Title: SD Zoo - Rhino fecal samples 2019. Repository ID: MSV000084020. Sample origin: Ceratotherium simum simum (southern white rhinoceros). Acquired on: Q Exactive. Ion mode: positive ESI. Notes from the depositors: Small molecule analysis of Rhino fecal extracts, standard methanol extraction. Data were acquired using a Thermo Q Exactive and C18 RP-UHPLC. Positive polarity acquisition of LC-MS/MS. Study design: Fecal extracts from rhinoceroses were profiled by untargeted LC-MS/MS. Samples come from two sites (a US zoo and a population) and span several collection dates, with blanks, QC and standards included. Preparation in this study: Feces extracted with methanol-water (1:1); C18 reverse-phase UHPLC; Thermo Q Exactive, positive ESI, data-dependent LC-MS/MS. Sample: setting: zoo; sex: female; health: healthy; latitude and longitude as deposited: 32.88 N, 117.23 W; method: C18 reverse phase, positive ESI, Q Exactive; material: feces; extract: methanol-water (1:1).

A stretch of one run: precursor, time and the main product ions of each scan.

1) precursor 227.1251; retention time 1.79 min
• peak(56.9652, 10.9)
• peak(90.9764, 22.1)
• peak(139.9433, 5.2)
• peak(183.0322, 10.2)
• peak(227.1250, 100.0)

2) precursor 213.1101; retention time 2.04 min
• peak(84.9597, 31.2)
• peak(157.0256, 100.0)
• peak(158.9282, 13.8)
• peak(176.9379, 31.9)
• peak(180.1362, 8.0)
• peak(198.1493, 13.2)
• peak(204.9311, 9.0)

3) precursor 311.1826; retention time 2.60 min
• peak(107.0489, 2.5)
• peak(120.0952, 2.0)
• peak(126.0912, 3.9)
• peak(144.1016, 6.1)
• peak(162.1120, 5.6)
• peak(237.1064, 2.2)
• peak(311.1823, 100.0)

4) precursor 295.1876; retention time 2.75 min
• peak(85.9662, 4.4)
• peak(114.8931, 4.9)
• peak(237.1093, 11.1)
• peak(258.8799, 5.9)
• peak(276.1593, 6.2)
• peak(295.1876, 100.0)

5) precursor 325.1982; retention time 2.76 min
• peak(91.0543, 7.0)
• peak(121.9464, 5.5)
• peak(161.7989, 6.8)
• peak(223.0601, 7.5)
• peak(325.1981, 100.0)

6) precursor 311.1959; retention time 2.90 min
• peak(56.9652, 92.0)
• peak(68.9675, 15.0)
• peak(113.0464, 16.6)
• peak(120.9116, 16.8)
• peak(123.0426, 18.4)
• peak(169.0175, 28.5)
• peak(181.0236, 37.9)
• peak(187.0278, 16.5)
• peak(211.0278, 100.0)
• peak(224.9130, 15.9)
• peak(229.0384, 85.2)
• peak(265.0850, 17.9)
• peak(296.2112, 16.2)

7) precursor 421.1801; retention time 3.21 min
• peak(125.0955, 3.5)
• peak(189.1118, 5.3)
• peak(233.0758, 100.0)
• peak(234.0788, 5.3)
• peak(249.0911, 3.3)
• peak(251.0888, 9.4)
• peak(337.1584, 3.1)
• peak(365.1556, 3.1)
• peak(377.1401, 3.4)
• peak(383.1172, 3.7)
• peak(383.1641, 33.3)
• peak(384.1662, 3.5)
• peak(401.1736, 17.3)

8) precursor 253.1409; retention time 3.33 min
• peak(72.0808, 8.1)
• peak(93.0970, 6.0)
• peak(97.0650, 16.1)
• peak(100.1182, 6.0)
• peak(102.8989, 5.2)
• peak(103.8938, 6.4)
• peak(110.0440, 5.7)
• peak(149.0968, 6.7)
• peak(225.0898, 11.9)
• peak(253.1404, 100.0)

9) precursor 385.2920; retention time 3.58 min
• peak(61.0453, 2.1)
• peak(105.0699, 5.4)
• peak(112.0427, 2.5)
• peak(123.0414, 4.8)
• peak(155.0891, 2.7)
• peak(385.2924, 100.0)

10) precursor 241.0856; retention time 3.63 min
• peak(83.0317, 4.2)
• peak(119.0490, 25.1)
• peak(147.0439, 75.7)
• peak(185.0483, 19.0)
• peak(185.0652, 4.3)
• peak(195.0804, 11.4)
• peak(199.0752, 76.8)
• peak(213.0911, 38.5)
• peak(223.0747, 6.6)
• peak(231.2177, 4.7)
• peak(241.0871, 100.0)

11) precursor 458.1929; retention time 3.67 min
• peak(171.0800, 2.6)
• peak(274.0614, 3.3)
• peak(275.0571, 11.0)
• peak(309.3332, 3.0)
• peak(458.1936, 100.0)

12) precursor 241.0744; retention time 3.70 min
• peak(56.9652, 6.2)
• peak(119.0489, 3.0)
• peak(147.0437, 6.5)
• peak(167.0381, 2.6)
• peak(175.7935, 2.7)
• peak(185.0484, 23.1)
• peak(197.0479, 7.3)
• peak(199.0752, 5.3)
• peak(203.0585, 26.2)
• peak(211.0639, 5.2)
• peak(213.0901, 3.8)
• peak(215.0574, 4.6)
• peak(223.0608, 16.0)
• peak(229.0742, 4.2)
• peak(241.0739, 100.0)
